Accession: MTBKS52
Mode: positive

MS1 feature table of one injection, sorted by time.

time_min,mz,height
17.01,652.640,3.0e1
17.01,779.437,2.5e1
17.01,977.470,1.8e1
17.01,935.447,5.8e1
17.01,249.167,2.1e1
17.02,413.248,6.2e1
17.02,956.559,5.9e1
17.02,574.499,3.6e1
17.02,581.540,3.5e1
17.02,532.456,2.1e1
17.02,496.458,1.8e1
17.03,1001.442,3.8e1
17.03,649.603,3.5e1
17.03,652.625,3.3e1
17.03,821.482,3.0e1
17.03,1095.460,2.9e1
17.03,909.410,2.9e1
17.03,1163.435,1.8e1
17.04,1066.481,5.8e1
17.04,579.532,4.3e1
17.04,888.442,3.7e1
17.04,1008.494,2.4e1
17.04,587.449,1.7e1
17.05,593.545,4.9e1
17.05,273.159,4.8e1
17.05,702.638,2.3e1
17.05,659.587,2.2e1
17.05,525.478,2.1e1
17.05,557.434,1.7e1
17.06,650.616,5.7e1
17.06,568.535,5.7e1
17.06,895.439,4.0e1
17.06,897.377,3.0e1
17.06,507.450,2.0e1
17.06,928.474,6.2e1
17.06,614.514,5.1e1
17.06,609.578,3.9e1
17.06,637.607,3.3e1
17.06,534.462,2.9e1
17.06,848.418,2.6e1
17.06,1021.537,2.3e1
17.06,694.663,2.2e1
17.06,917.402,1.7e1
17.07,660.587,6.0e1
17.07,887.393,3.2e1
17.07,129.992,3.2e1
17.07,995.460,2.4e1
17.07,848.438,2.2e1
17.07,631.561,1.8e1
17.07,742.669,1.5e1
17.08,616.531,6.1e1
17.08,590.523,6.1e1
17.08,855.398,3.6e1
17.08,182.191,3.2e1
17.08,689.623,2.7e1
17.08,682.587,2.6e1
17.08,573.477,2.6e1
17.08,936.437,2.5e1
17.08,519.437,2.2e1
17.08,186.146,1.4e1
17.09,957.476,6.2e1
17.09,611.590,3.2e1
17.09,561.471,2.8e1
17.09,907.393,2.6e1
17.09,922.407,2.3e1
17.09,498.471,2.3e1
17.09,701.617,2.3e1
17.09,559.453,2.2e1
17.09,521.463,1.9e1
17.09,996.438,1.3e1
17.10,595.553,5.5e1
17.10,827.338,4.2e1
17.10,506.433,2.7e1
17.10,1127.402,1.7e1
17.10,683.578,1.5e1
17.11,935.440,5.9e1
17.11,534.470,4.4e1
17.11,690.633,4.2e1
17.11,710.499,3.9e1
17.11,583.564,3.5e1
17.11,867.360,3.3e1
17.11,584.577,2.8e1
17.11,734.677,2.2e1
17.12,621.572,4.4e1
17.12,686.599,3.8e1
17.12,695.457,3.6e1
17.12,567.527,3.5e1
17.12,555.536,2.8e1
17.12,748.482,2.5e1
17.12,469.911,2.5e1
17.12,1104.678,2.5e1
17.12,828.359,1.6e1
17.12,630.552,6.1e1
17.12,265.958,5.9e1
17.12,747.467,4.0e1
17.12,585.468,3.1e1
17.12,102.098,2.3e1
17.12,583.463,2.0e1
17.12,845.569,1.1e1
17.13,688.623,4.6e1
17.13,591.523,3.5e1
17.13,539.490,3.1e1
17.13,680.657,3.1e1
17.13,665.637,2.9e1
17.13,736.484,2.7e1
17.13,556.549,2.4e1
17.13,730.663,2.1e1
17.13,619.391,1.9e1
17.14,565.509,4.6e1
17.14,859.546,3.3e1
17.14,586.476,2.9e1
17.14,629.527,2.5e1
17.14,746.708,1.9e1
17.14,103.963,1.8e1
17.15,684.155,5.9e1
17.15,658.576,5.3e1
17.15,498.464,2.1e1
17.15,571.573,1.4e1
17.16,702.636,3.6e1
17.16,670.576,3.4e1
17.16,494.432,3.1e1
17.16,673.604,2.7e1
17.16,515.333,2.1e1
17.16,700.161,1.4e1
17.17,568.537,6.3e1
17.17,554.522,5.3e1
17.17,623.592,4.5e1
17.17,558.460,3.9e1
17.17,551.505,3.5e1
17.17,537.485,3.3e1
17.17,686.148,3.0e1
17.17,699.168,1.9e1
17.17,512.477,3.4e1
17.17,659.573,2.9e1
17.17,657.562,2.3e1
17.17,391.263,1.6e1
17.18,522.469,4.6e1
17.18,821.482,4.2e1
17.18,587.482,3.0e1
17.18,860.534,2.4e1
17.18,720.685,2.1e1
17.18,530.436,1.6e1
17.19,637.592,4.3e1
17.19,642.557,4.2e1
17.19,698.600,3.1e1
17.19,518.431,2.8e1
17.19,693.654,2.5e1
17.19,259.149,1.6e1
17.19,927.415,1.5e1
17.19,124.091,1.4e1
17.20,548.480,6.4e1
17.20,630.559,5.9e1
17.20,540.513,5.6e1
17.20,570.554,3.3e1
17.20,146.983,3.1e1
17.20,601.502,2.9e1
17.20,422.319,2.8e1
17.20,714.626,2.7e1
17.20,641.534,2.3e1
17.20,699.184,2.2e1
17.20,740.646,1.2e1
17.21,676.633,5.4e1
17.21,399.300,4.3e1
17.21,553.517,4.0e1
17.21,567.530,3.8e1
17.21,718.674,2.9e1
17.21,511.471,2.1e1
17.21,634.852,1.8e1
17.21,508.906,1.7e1
17.22,588.510,5.8e1
17.22,674.609,5.4e1
17.22,526.501,4.9e1
17.22,482.435,2.6e1
17.22,304.967,2.6e1
17.22,542.516,2.1e1
17.22,490.409,1.6e1
17.23,538.494,5.7e1
17.23,539.498,4.0e1
17.23,702.630,3.8e1
17.23,691.625,2.7e1
17.23,494.441,2.6e1
17.23,545.451,2.3e1
17.23,652.625,6.0e1
17.23,568.551,5.8e1
17.23,562.495,5.5e1
17.23,487.332,4.8e1
17.23,510.468,4.3e1
17.23,574.490,4.1e1
17.23,704.645,3.3e1
17.23,706.689,3.0e1
17.23,732.687,2.4e1
17.23,543.432,1.8e1
17.23,671.576,1.7e1
17.24,616.533,6.2e1
17.24,677.635,3.1e1
17.24,643.549,2.2e1
17.24,569.425,1.7e1
17.25,609.575,5.1e1
17.25,581.541,4.9e1
17.25,583.563,3.2e1
